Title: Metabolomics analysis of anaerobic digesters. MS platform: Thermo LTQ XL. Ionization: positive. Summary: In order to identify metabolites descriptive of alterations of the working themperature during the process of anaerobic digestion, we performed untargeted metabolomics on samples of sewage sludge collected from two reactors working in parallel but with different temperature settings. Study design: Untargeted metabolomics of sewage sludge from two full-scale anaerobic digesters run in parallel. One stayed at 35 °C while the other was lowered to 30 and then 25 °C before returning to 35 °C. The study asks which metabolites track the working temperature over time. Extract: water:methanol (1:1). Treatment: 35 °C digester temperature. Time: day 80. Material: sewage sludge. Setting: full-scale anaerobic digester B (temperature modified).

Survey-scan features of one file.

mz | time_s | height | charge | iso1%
208.013 | 936 | 9.2e3 | - | -
420.970 | 936 | 8.1e3 | - | -
117.113 | 937 | 1.7e4 | - | -
143.994 | 937 | 1.1e4 | - | -
177.007 | 937 | 1.1e4 | - | -
139.991 | 938 | 1.3e4 | - | -
301.008 | 938 | 1.1e4 | - | -
165.013 | 938 | 8.7e3 | - | -
123.091 | 939 | 4.6e5 | - | -
118.086 | 939 | 2.7e4 | - | -
326.067 | 939 | 1.5e4 | - | -
286.120 | 939 | 8.1e3 | - | -
258.971 | 939 | 8.1e3 | - | -
149.117 | 939 | 7.9e3 | - | -
257.968 | 940 | 1.1e4 | - | -
185.021 | 940 | 1.1e4 | - | -
259.060 | 941 | 1.2e4 | - | -
199.982 | 941 | 8.3e3 | - | -
59.066 | 941 | 8.3e3 | - | -
286.483 | 941 | 8.0e3 | - | -
320.978 | 942 | 1.2e4 | - | -
159.015 | 942 | 8.1e3 | - | -
164.113 | 942 | 6.9e4 | - | -
105.042 | 942 | 2.4e4 | - | -
268.097 | 942 | 1.8e4 | - | -
164.080 | 942 | 1.3e4 | - | -
218.974 | 942 | 9.3e3 | - | -
274.274 | 943 | 9.4e3 | - | -
301.984 | 944 | 1.2e4 | - | -
193.143 | 944 | 9.2e3 | - | -
165.109 | 945 | 1.9e5 | - | -
104.992 | 945 | 3.5e4 | - | -
200.029 | 945 | 1.9e4 | - | -
150.094 | 945 | 1.2e4 | - | -
223.010 | 945 | 9.5e3 | - | -
261.047 | 946 | 1.5e4 | - | -
458.349 | 946 | 1.5e4 | - | -
277.478 | 946 | 1.4e4 | - | -
256.947 | 946 | 1.4e4 | - | -
568.331 | 946 | 1.0e4 | - | -
194.638 | 946 | 9.8e3 | - | -
158.012 | 947 | 2.4e5 | - | -
101.071 | 947 | 5.4e4 | - | -
165.013 | 947 | 1.0e4 | - | -
256.945 | 947 | 8.1e3 | - | -
124.095 | 948 | 1.8e4 | - | -
288.117 | 948 | 1.1e4 | - | -
98.975 | 949 | 3.1e4 | - | -
256.951 | 949 | 1.9e4 | - | -
307.488 | 949 | 1.7e4 | - | -
200.945 | 949 | 8.2e3 | - | -
200.042 | 950 | 1.9e4 | - | -
139.987 | 950 | 1.4e4 | - | -
255.940 | 950 | 1.0e4 | - | -
202.056 | 950 | 9.5e3 | - | -
261.131 | 950 | 9.0e3 | - | -
59.067 | 950 | 8.2e3 | - | -
165.109 | 951 | 1.8e5 | - | -
109.076 | 951 | 1.3e4 | - | -
330.337 | 951 | 9.4e3 | - | -
164.120 | 952 | 1.2e4 | - | -
167.110 | 952 | 8.9e3 | - | -
158.012 | 953 | 2.4e5 | - | -
325.072 | 953 | 2.0e4 | - | -
268.097 | 953 | 1.8e4 | - | -
317.989 | 953 | 1.5e4 | - | -
200.014 | 953 | 1.4e4 | - | -
83.060 | 953 | 1.1e4 | - | -
222.026 | 953 | 8.6e3 | - | -
503.376 | 953 | 8.2e3 | - | -
200.018 | 954 | 4.1e4 | - | -
206.992 | 954 | 1.2e4 | - | -
256.939 | 954 | 1.1e4 | - | -
286.107 | 954 | 1.0e4 | - | -
72.879 | 954 | 9.7e3 | - | -
114.091 | 955 | 2.0e4 | - | -
164.106 | 956 | 4.3e4 | - | -
158.996 | 957 | 4.4e5 | - | -
60.057 | 957 | 1.2e4 | - | -
551.355 | 957 | 1.2e4 | - | -
168.122 | 957 | 1.2e4 | - | -
81.520 | 957 | 9.6e3 | - | -
217.104 | 957 | 8.9e3 | - | -
165.109 | 958 | 1.7e5 | 1 | 7
200.018 | 958 | 3.6e4 | - | -
164.120 | 958 | 8.4e3 | - | -
81.988 | 958 | 5.4e4 | - | -
90.525 | 958 | 1.1e4 | - | -
243.287 | 958 | 9.8e3 | - | -
98.975 | 959 | 2.4e4 | - | -
326.067 | 959 | 1.5e4 | - | -
200.013 | 959 | 1.3e4 | - | -
146.099 | 959 | 1.2e4 | - | -
218.974 | 959 | 8.2e3 | - | -
105.042 | 960 | 2.1e4 | - | -
199.001 | 960 | 1.0e4 | - | -
96.921 | 961 | 1.6e4 | - | -
176.139 | 962 | 3.2e4 | - | -
172.907 | 962 | 8.9e3 | - | -
141.005 | 963 | 1.7e4 | - | -
306.264 | 963 | 1.3e4 | - | -
320.978 | 963 | 9.7e3 | - | -
257.968 | 963 | 9.3e3 | - | -
274.274 | 964 | 1.3e4 | - | -
155.154 | 964 | 1.2e4 | - | -
282.013 | 964 | 9.5e3 | - | -
98.975 | 965 | 3.2e4 | - | -
158.986 | 965 | 3.1e4 | - | -
567.328 | 965 | 2.9e4 | - | -
507.328 | 965 | 2.4e4 | - | -
117.113 | 965 | 2.0e4 | - | -
268.103 | 965 | 1.3e4 | - | -
199.180 | 965 | 1.1e4 | - | -
200.028 | 966 | 4.3e4 | - | -
139.991 | 966 | 1.2e4 | - | -
143.994 | 966 | 1.2e4 | - | -
590.425 | 966 | 1.0e4 | - | -
104.107 | 966 | 1.8e4 | - | -
436.944 | 966 | 1.3e4 | - | -
163.132 | 966 | 9.1e3 | - | -
258.971 | 966 | 9.1e3 | - | -
101.071 | 967 | 6.0e4 | - | -
87.091 | 967 | 1.6e4 | - | -
572.942 | 968 | 1.0e4 | - | -
217.104 | 968 | 9.7e3 | - | -
165.109 | 969 | 1.7e5 | - | -
153.090 | 969 | 1.7e4 | - | -
330.897 | 969 | 1.2e4 | - | -
158.981 | 969 | 1.2e4 | - | -
301.984 | 969 | 9.2e3 | - | -
159.015 | 969 | 8.3e3 | - | -
200.019 | 970 | 3.8e4 | - | -
59.062 | 970 | 1.6e4 | - | -
181.031 | 970 | 1.1e4 | - | -
59.047 | 970 | 9.4e3 | - | -
420.280 | 970 | 9.3e3 | - | -
242.284 | 971 | 5.8e4 | 1 | 24
77.071 | 971 | 2.6e4 | - | -
112.895 | 971 | 2.1e4 | - | -
455.348 | 971 | 1.1e4 | - | -
287.117 | 972 | 7.1e4 | - | -
81.988 | 972 | 5.3e4 | - | -
120.966 | 973 | 1.2e5 | - | -
117.113 | 974 | 2.1e4 | - | -
268.103 | 974 | 8.1e3 | - | -
164.104 | 975 | 2.4e4 | - | -
164.117 | 976 | 1.5e4 | - | -
185.021 | 976 | 1.0e4 | - | -
98.975 | 977 | 3.0e4 | - | -
273.167 | 977 | 1.0e4 | - | -
193.143 | 977 | 1.0e4 | - | -
277.104 | 977 | 9.3e3 | - | -
105.042 | 978 | 1.7e4 | - | -
261.131 | 978 | 1.5e4 | - | -
242.087 | 978 | 1.2e4 | - | -
165.050 | 978 | 1.2e4 | - | -
193.143 | 978 | 1.2e4 | - | -
164.117 | 978 | 1.1e4 | - | -
309.099 | 978 | 8.0e3 | - | -
158.996 | 979 | 3.4e5 | - | -
325.072 | 979 | 1.3e4 | - | -
197.960 | 979 | 1.1e4 | - | -
282.013 | 980 | 1.5e4 | - | -
436.944 | 980 | 1.4e4 | - | -
60.045 | 980 | 1.3e4 | - | -
232.929 | 980 | 1.3e4 | - | -
307.488 | 980 | 1.3e4 | - | -
277.477 | 980 | 1.2e4 | - | -
480.280 | 981 | 1.3e4 | - | -
208.991 | 981 | 8.9e3 | - | -
157.997 | 981 | 8.0e3 | - | -
98.975 | 982 | 2.6e4 | - | -
90.526 | 982 | 1.2e4 | - | -
217.104 | 982 | 1.0e4 | - | -
159.999 | 982 | 9.7e3 | - | -
139.990 | 982 | 8.8e3 | - | -
330.337 | 982 | 8.2e3 | - | -
288.117 | 982 | 1.0e4 | - | -
82.026 | 983 | 8.7e3 | - | -
158.996 | 984 | 3.2e5 | - | -
524.305 | 984 | 1.2e4 | - | -
199.180 | 984 | 9.9e3 | - | -
146.099 | 984 | 9.9e3 | - | -
204.141 | 985 | 1.3e4 | - | -
306.263 | 985 | 1.2e4 | - | -
104.992 | 986 | 2.6e4 | - | -
358.368 | 986 | 1.3e4 | - | -
279.159 | 987 | 2.7e4 | - | -
168.123 | 987 | 1.4e4 | - | -
208.990 | 987 | 1.1e4 | - | -
287.116 | 988 | 5.8e4 | - | -
77.071 | 988 | 2.8e4 | - | -
105.042 | 988 | 1.8e4 | - | -
455.348 | 988 | 1.2e4 | - | -
139.991 | 988 | 1.1e4 | - | -
114.091 | 988 | 9.2e3 | - | -
268.103 | 988 | 8.6e3 | - | -
365.157 | 988 | 8.0e3 | - | -
163.968 | 989 | 2.5e4 | - | -
256.951 | 989 | 1.8e4 | - | -
